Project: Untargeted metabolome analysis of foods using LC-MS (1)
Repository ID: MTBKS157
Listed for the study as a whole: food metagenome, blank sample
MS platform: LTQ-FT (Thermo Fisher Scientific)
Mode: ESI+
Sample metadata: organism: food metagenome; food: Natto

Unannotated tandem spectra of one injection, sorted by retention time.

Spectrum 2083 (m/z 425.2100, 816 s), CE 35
strong (>30%): 407.0895 408.2685 416.7538
medium (5-30%): 220.1446 221.2724 226.9786 239.2321 244.0556 251.1425 262.9623 268.9602 278.2354 279.9004 293.7059 312.1958 326.2151 334.0950 344.8758 350.0289 381.1106 410.4391 413.8349 415.4526 419.4875
weak (<5%): 173.0244 278.8461 283.8085 296.0878

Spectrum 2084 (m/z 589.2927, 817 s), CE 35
strong (>30%): 458.2679
medium (5-30%): 361.2589 441.4332 459.2302 476.3201 570.3265 571.4238 572.4367
weak (<5%): 359.3272 360.2851 386.3192 440.8246 442.2899 475.4670 579.6580

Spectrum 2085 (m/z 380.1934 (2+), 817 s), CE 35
strong (>30%): 272.2045 357.2041 362.5004 371.4256 403.2841 531.3592 646.3978
medium (5-30%): 229.0696 257.3926 261.0792 266.2160 273.2065 323.5305 339.2523 340.2073 348.9206 358.1048 363.3080 372.3272 394.2191 404.3437 470.1980 488.2575 532.3608 628.3005 629.2155 639.3557 647.4575

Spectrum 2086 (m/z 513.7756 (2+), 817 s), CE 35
strong (>30%): 686.4346 814.4520
medium (5-30%): 213.0439 341.1718 407.3179 407.9282 495.2861 496.4153 505.0037 687.4611 815.5273 880.4927
weak (<5%): 185.0756 252.8147 383.1942 399.3026 504.1635 751.5274 796.4031 813.4377

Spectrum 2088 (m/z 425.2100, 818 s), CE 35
strong (>30%): 407.1967 415.9687 417.0349
medium (5-30%): 165.1907 175.0691 185.2369 210.2069 213.2096 244.1508 255.3073 280.1233 293.2355 294.0594 298.0540 324.2495 336.1732 345.2838 349.3318 357.2947 361.2184 379.4131 386.8049 408.4296 410.8658 412.9272
weak (<5%): 207.8772 296.0299 316.0237

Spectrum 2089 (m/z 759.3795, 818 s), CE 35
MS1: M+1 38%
strong (>30%): 531.3822 532.4719
medium (5-30%): 513.4199 514.4447 645.4861 741.6763 742.5349 743.5693
weak (<5%): 255.1941 272.3416 357.2794 497.1418 515.4457 611.4403 629.5661 646.4280 725.5010

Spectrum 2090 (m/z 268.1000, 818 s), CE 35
strong (>30%): 135.9415
weak (<5%): 250.1151

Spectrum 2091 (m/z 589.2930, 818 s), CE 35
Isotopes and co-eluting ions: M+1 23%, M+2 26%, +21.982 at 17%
strong (>30%): 458.2525
medium (5-30%): 361.2380 386.2374 441.3174 459.2684 476.2762 570.2972 571.3663 572.4218
weak (<5%): 343.2336 360.2919 442.3017

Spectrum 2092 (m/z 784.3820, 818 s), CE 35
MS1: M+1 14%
strong (>30%): 551.3702 588.4509 638.3746 685.4149 766.4743 767.4150
medium (5-30%): 355.3745 422.3856 442.1812 452.3206 523.5659 570.5165 620.4843 656.5646 667.3953 722.5854 753.5301 765.8380 775.0751
weak (<5%): 357.2673 484.4847 533.3154 539.2740 571.4072 572.4871 582.5391 610.4467 748.5502

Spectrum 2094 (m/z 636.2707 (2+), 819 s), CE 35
strong (>30%): 325.0242 486.9388 617.4732 618.3675 619.4820
medium (5-30%): 283.1559 324.3661 342.8269 374.2636 375.2757 418.2931 448.4539 472.4567 486.0818 490.3226 504.9542 506.5271 520.5465 579.1531 583.3162 590.7927 600.4904 601.3240 602.0678 609.2343 626.6132 628.0925 960.5212

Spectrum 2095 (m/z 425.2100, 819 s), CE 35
strong (>30%): 243.0570 406.3995 407.2056 415.8777
medium (5-30%): 175.2160 197.2313 198.1956 213.2422 221.1000 234.9380 242.2249 244.0978 277.2228 277.9841 294.8189 309.7731 312.3766 342.2902 364.6541 365.3143 367.2890 379.1027 380.4394 381.1566 389.3231 390.3285 403.3937 408.2753

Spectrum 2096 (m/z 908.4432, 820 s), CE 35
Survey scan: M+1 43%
strong (>30%): 437.2567 890.4883
medium (5-30%): 419.2623 765.5433 803.4903 872.4149
weak (<5%): 332.1172 337.1804 373.2664 472.2619 536.3136 646.4528 708.2966 775.4632 785.5934 846.5053 864.4020 889.6718 891.5467

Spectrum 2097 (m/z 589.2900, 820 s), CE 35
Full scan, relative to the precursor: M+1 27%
strong (>30%): 458.2760
medium (5-30%): 360.2971 361.3728 441.3566 476.4350 570.4046 571.4078 572.3450
weak (<5%): 359.2179 386.2516 442.3455 459.3896 554.3110

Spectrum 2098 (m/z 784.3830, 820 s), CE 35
strong (>30%): 551.4268 588.4261 638.4662 685.4207 766.5170
medium (5-30%): 355.2125 422.3008 442.1999 452.3737 523.3358 533.2766 570.3259 571.4020 610.4770 620.4326 748.5659 749.4958 765.8912 767.5000
weak (<5%): 323.2195 424.2831 539.3988 541.4637 557.5489 603.6898 667.3501 740.6235 753.4995

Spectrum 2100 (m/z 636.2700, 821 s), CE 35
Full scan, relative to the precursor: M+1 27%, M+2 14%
strong (>30%): 617.4019 618.3903 619.4400
medium (5-30%): 283.2795 324.9579 418.3018 447.7518 448.5182 454.5232 484.5877 487.0590 488.2346 489.6725 499.4998 503.5887 504.2568 506.3769 507.3995 534.9767 572.1914 583.0076 583.6547 590.5023 599.5098 600.4855 601.6585 626.7622 627.6996

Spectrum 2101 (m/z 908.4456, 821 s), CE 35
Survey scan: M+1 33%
strong (>30%): 437.2950 890.4434
medium (5-30%): 419.2636 803.3895 872.5573 891.5994
weak (<5%): 332.2605 472.2503 536.5700 569.1288 664.1123 679.7816 765.4802 775.3321 785.5861 873.4443

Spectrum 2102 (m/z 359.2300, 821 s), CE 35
strong (>30%): 130.0315 146.9682 175.0674 199.0655 246.1761 253.2401 270.1034 288.2510 296.1142 324.1524 340.4213 341.3648 342.3806 349.6978 350.3327
medium (5-30%): 128.9849 226.9147 228.0997 243.1471 275.1264 279.0230 287.1791 294.7787 316.1932 323.3940 325.7625 337.9637 343.3661

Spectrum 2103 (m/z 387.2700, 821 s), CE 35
strong (>30%): 217.0879 256.1669 274.1849 369.2116 370.3226
medium (5-30%): 157.0875 196.7756 211.1267 228.2185 239.1490 257.1365 328.2552 377.6701
weak (<5%): 140.1040 169.1367 175.1553 187.1548 225.1515 255.4386 282.2641 341.4118 351.3242 352.2426 374.6450 378.4979

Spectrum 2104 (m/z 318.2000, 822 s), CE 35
strong (>30%): 205.0417 212.9846 229.0245 300.1598
medium (5-30%): 147.9893 243.0991 247.1854 254.2755 283.0747 301.1927
weak (<5%): 185.1312 187.0865 201.0258 211.0970 272.2200 282.1611

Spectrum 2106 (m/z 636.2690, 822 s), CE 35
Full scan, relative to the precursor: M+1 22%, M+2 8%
strong (>30%): 324.9877 487.0356 506.3109 617.4364 618.3842
medium (5-30%): 342.9391 418.2972 448.3743 454.3501 489.3348 490.3531 503.4574 504.3972 505.1577 512.9807 521.2990 546.5079 567.8804 583.4162 591.5233 592.4039 599.3718 600.4288 603.6391 613.8281 619.3540 627.0282 627.8889

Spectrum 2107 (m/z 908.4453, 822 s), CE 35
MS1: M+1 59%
strong (>30%): 437.3275 890.4021
medium (5-30%): 536.3259 765.3937 803.4278 872.6165 891.3254
weak (<5%): 322.1793 337.2419 419.2419 472.2352 821.6116 864.3859

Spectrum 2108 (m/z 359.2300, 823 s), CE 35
strong (>30%): 147.0275 199.0371 246.2377 270.2439 324.3520 341.1231 342.2894
medium (5-30%): 128.9097 129.9572 147.8337 160.9014 171.0216 175.2140 210.9694 213.1333 225.0855 226.0788 227.1296 228.2433 253.1116 254.0829 288.3362 293.8451 302.0072 315.2930 336.7032 349.8424 350.9252

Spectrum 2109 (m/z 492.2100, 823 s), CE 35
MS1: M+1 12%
strong (>30%): 269.9761 318.0542 328.0559 346.2179 393.2567 473.5677 474.2374 475.1351
medium (5-30%): 147.0627 215.0681 244.2222 252.1921 278.1082 299.9546 329.0677 375.2495 376.2785 381.2784 408.3737 429.2220 455.1724 456.2428 457.3153 483.2147
weak (<5%): 301.2174 372.3505 428.3349 446.4436

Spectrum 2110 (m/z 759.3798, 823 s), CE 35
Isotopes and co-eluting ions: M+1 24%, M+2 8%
strong (>30%): 531.3790 532.3319
medium (5-30%): 513.3594 514.3417 515.3101 628.2741 645.4636 741.6320 742.4927 743.4902
weak (<5%): 255.1777 272.1133 357.2773 489.2551 629.4691 724.4199 725.5174

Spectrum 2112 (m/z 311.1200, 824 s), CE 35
strong (>30%): 293.2040
medium (5-30%): 294.1322
weak (<5%): 135.9812 226.2740 266.2630 267.7112 276.0582

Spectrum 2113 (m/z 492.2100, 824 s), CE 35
strong (>30%): 318.1407 328.1204 346.1071 393.1950 474.2645
medium (5-30%): 147.0034 246.8502 252.1418 270.0927 278.1969 300.0672 329.1852 345.2217 375.1620 378.2297 429.2450 436.1996 456.3240 457.1322 473.4801 475.2112 484.0483
weak (<5%): 215.0330 360.2281 363.2661 408.3449 428.2967 482.6705

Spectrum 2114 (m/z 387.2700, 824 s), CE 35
strong (>30%): 217.0590 256.2058 274.2073 370.3046
medium (5-30%): 156.9259 211.1100 228.1436 239.1002 257.2248 369.2232 377.7927
weak (<5%): 140.1213 169.1761 175.0219 187.0381 197.1729 230.9844 328.2481 352.3213 379.0841

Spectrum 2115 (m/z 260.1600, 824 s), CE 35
strong (>30%): 146.9434 171.0010 242.2364 243.2024
medium (5-30%): 129.0120 129.9234 185.0863 215.1310 225.1553 226.0678
weak (<5%): 83.9300 85.9160 197.1265

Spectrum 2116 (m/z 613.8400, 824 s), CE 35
strong (>30%): 432.2299 595.3191 596.3578 597.4377
medium (5-30%): 253.1862 274.1132 314.3012 326.2580 411.0240 414.1741 415.2318 433.2456 437.0906 443.3821 455.1978 484.2361 498.0214 507.0101 528.4977 552.5666 563.3932 569.2455 570.5103 577.2948 578.4446 602.4075 604.0916 605.0043

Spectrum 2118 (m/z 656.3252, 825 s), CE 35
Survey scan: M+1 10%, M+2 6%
strong (>30%): 460.2828 551.3702 557.4444 638.3694
medium (5-30%): 225.9997 355.3029 422.2803 452.2422 523.3580 620.4936 637.6962 639.3341 646.8137
weak (<5%): 442.1310 443.3757 456.9821 533.4380 539.4689 548.9806 569.3578 582.4326 598.5446 612.4314 621.5544 633.5312

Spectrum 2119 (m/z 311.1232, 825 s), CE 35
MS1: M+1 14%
strong (>30%): 293.1179
medium (5-30%): 302.0028

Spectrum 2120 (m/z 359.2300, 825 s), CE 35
strong (>30%): 147.0135 199.1016 270.2020 341.3096 342.2527
medium (5-30%): 129.1443 129.9234 161.0709 170.9059 175.1351 227.1992 244.8098 245.8297 251.0785 253.2620 280.2487 287.3300 288.1632 299.3382 315.3058 322.3636 324.0197 340.2458
weak (<5%): 157.0932 278.9044 286.0577 301.8383 329.9939

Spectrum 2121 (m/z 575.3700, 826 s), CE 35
strong (>30%): 288.1738 349.1984 443.2785 556.3317 557.3061
medium (5-30%): 199.0145 313.1160 331.1514 332.3151 342.2338 347.3837 375.2792 425.2272 428.3339 429.3344 442.5181 444.2754 460.3502 531.5007 539.4916 558.3701 565.9242
weak (<5%): 234.2173 333.3115 446.5062 482.3054 540.3380 566.6198

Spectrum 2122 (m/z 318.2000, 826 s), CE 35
strong (>30%): 205.0822 213.0551 229.0636 300.0424
medium (5-30%): 200.9070 211.0183 243.1408 254.1297 300.9028 308.6697 309.3050
weak (<5%): 148.0283 157.0010 185.0608 278.1780 282.0635 283.1656 285.2135 288.1898

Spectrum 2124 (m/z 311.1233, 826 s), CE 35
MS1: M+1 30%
strong (>30%): 293.1291
weak (<5%): 302.0301

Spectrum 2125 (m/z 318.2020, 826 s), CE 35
strong (>30%): 205.1120 213.0032 229.1464 300.2005
medium (5-30%): 185.2088 201.0235 243.1025 282.1419 283.1148 301.3291 309.0387
weak (<5%): 148.0972 186.9507 211.0700 228.0352 247.1819 254.2471 272.1446

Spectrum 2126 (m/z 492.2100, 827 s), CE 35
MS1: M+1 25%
strong (>30%): 270.1254 318.1275 328.1122 346.2428 393.2379 456.1311 473.4483 474.3043
medium (5-30%): 147.0796 252.1501 278.1227 300.0592 329.2335 345.1074 375.0296 381.2666 429.1887 437.9978 446.4049 457.1567 475.2077 482.9807
weak (<5%): 215.0173 301.2260 342.9012 372.2583 375.9981 483.8664

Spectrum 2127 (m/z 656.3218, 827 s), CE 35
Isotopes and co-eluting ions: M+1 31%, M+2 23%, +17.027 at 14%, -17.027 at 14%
strong (>30%): 460.2415 551.3382 557.3123 638.3691
medium (5-30%): 226.1318 355.2197 422.3204 548.9053 620.4249 637.6359 639.2774 647.3403
weak (<5%): 394.3351 442.3185 443.3118 444.2977 452.4814 454.4243 523.5378 527.5059 534.1573 539.4886 549.5557 587.7424 598.4335 599.4324 602.5230 612.4694

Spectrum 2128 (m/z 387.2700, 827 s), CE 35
strong (>30%): 217.0827 256.1490 274.1761 370.3089
medium (5-30%): 157.0730 197.1720 211.1669 228.2165 239.0877 257.1466 328.3109 351.3582 369.2333
weak (<5%): 139.9806 169.1877 175.1485 187.1136 231.1206 352.2736 377.8223

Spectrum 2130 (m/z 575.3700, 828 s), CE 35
strong (>30%): 331.1537 349.1121 443.2278 556.4630 557.3917 558.3873
medium (5-30%): 199.1397 217.0802 229.1392 234.2267 288.1621 332.3196 333.1408 342.1812 347.2000 415.4085 425.1701 429.3080 444.3567 460.3550 462.2894 499.9372 531.1968 539.1518 540.2192 565.4114 566.1682
weak (<5%): 442.3073

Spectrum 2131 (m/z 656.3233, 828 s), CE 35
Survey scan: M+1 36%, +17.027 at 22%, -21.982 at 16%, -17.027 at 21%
strong (>30%): 460.3625 551.3529 557.3447 638.4037
medium (5-30%): 355.2189 422.3137 443.3463 452.3090 523.2520 620.3397 637.5825 639.4362 646.7896 647.4971
weak (<5%): 226.1313 323.2271 442.3553 539.3278 549.0935 569.5161 598.4297 612.4690

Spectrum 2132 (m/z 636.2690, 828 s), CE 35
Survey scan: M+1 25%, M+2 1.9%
strong (>30%): 491.2960 602.0535 618.3814 619.3964 620.3076
medium (5-30%): 283.3410 324.9194 341.2604 358.0423 376.1696 401.2536 448.3696 449.3626 456.3831 474.3322 488.1347 489.9459 516.2259 522.3732 523.3214 533.0544 544.9404 568.3886 583.4293 584.2928 585.2678 603.4184 628.0832

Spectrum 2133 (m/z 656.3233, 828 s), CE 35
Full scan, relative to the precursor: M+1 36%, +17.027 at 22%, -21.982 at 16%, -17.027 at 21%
strong (>30%): 460.2502 551.3398 557.3505 558.4387 638.3648 639.3727
medium (5-30%): 226.1209 244.2015 355.3159 358.2755 396.4177 397.2828 414.4182 422.2795 423.4218 443.3704 452.4149 461.3449 552.4008 565.9354 620.4144 621.3488 640.4907 647.6130 648.7036
weak (<5%): 356.3835 395.3497 613.7339

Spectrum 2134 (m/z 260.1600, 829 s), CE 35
strong (>30%): 147.0357 171.0869 185.0394 242.0920 243.1506
medium (5-30%): 129.0187 130.0241 215.2206 225.1388
weak (<5%): 86.0007 143.0040 157.0474 197.1649

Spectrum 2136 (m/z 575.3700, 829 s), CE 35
strong (>30%): 443.2364 557.3852
medium (5-30%): 199.1231 217.1272 288.0809 313.0792 331.1823 332.2222 347.3204 349.2754 425.2946 428.1592 460.3010 539.2735 540.4435 556.4240 558.3563 565.8027
weak (<5%): 227.1122 234.1133 272.2967 333.1986 342.3820 411.1919 429.2033 444.2692 470.4240 475.4181

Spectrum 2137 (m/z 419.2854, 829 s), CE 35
strong (>30%): 401.2550 410.1622
medium (5-30%): 157.0428 175.0746 193.1698 215.0660 217.0984 227.0815 249.2884 258.1578 265.3029 270.1658 287.2871 288.1516 300.1345 302.1279 303.3131 304.1721 314.2549 325.2123 346.3117 355.3834 356.3220 357.3685 373.2763 382.7792 383.3839 402.4529

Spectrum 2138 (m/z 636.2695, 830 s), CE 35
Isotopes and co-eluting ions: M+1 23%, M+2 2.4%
strong (>30%): 324.8272 325.9268 486.8690 491.3256 603.3243 618.4862 619.3648 620.2720
medium (5-30%): 341.0639 342.3051 358.2109 359.3243 376.1680 448.3472 474.3008 487.8741 490.2443 505.0063 508.4046 522.4103 523.4027 583.3887 584.5058 586.2668 601.2247 602.2437 610.0432 627.7230

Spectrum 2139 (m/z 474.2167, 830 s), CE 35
strong (>30%): 385.2321 456.3003
medium (5-30%): 227.0533 242.1687 245.7664 246.8161 262.0725 272.2017 276.1581 290.2147 314.2363 326.3615 327.1855 343.2337 345.1979 355.0535 357.1786 359.3281 361.2872 375.3394 399.3181 414.3072 417.0906 436.6903 455.3627 457.3687 464.6769 465.4605

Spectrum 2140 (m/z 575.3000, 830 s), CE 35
strong (>30%): 288.1996 443.2313 556.5266 557.3958
medium (5-30%): 199.1640 217.1105 227.1029 228.8341 234.2078 272.3321 331.0992 332.1476 342.4097 347.3198 349.2158 425.3928 460.2743 539.3519 540.3768 558.3242 566.0381
weak (<5%): 333.2113 340.4008 375.2714 428.6642 429.3147 517.7830 565.1649

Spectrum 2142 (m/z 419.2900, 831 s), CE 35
strong (>30%): 270.1875 383.2769 401.2959
medium (5-30%): 216.9519 219.1422 245.0434 272.2626 287.0470 302.0938 314.3504 322.1764 325.3019 332.2903 345.0360 355.2237 366.3388 373.2863 375.2585 384.2000 385.4406 396.3069 402.3129 409.9068
weak (<5%): 259.2202 284.2646 333.9995 354.3012 357.4255

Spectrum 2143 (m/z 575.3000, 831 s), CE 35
strong (>30%): 288.0631 349.2057 443.3276 556.4846 557.3413 558.3709
medium (5-30%): 199.0126 217.0065 234.1168 313.1699 331.1909 332.1575 333.2081 342.2383 425.3086 429.2146 444.2656 460.2383 539.2901 565.8231
weak (<5%): 227.0387 347.2450 403.7378 461.3313 462.1543 470.2030 540.1492 566.7800
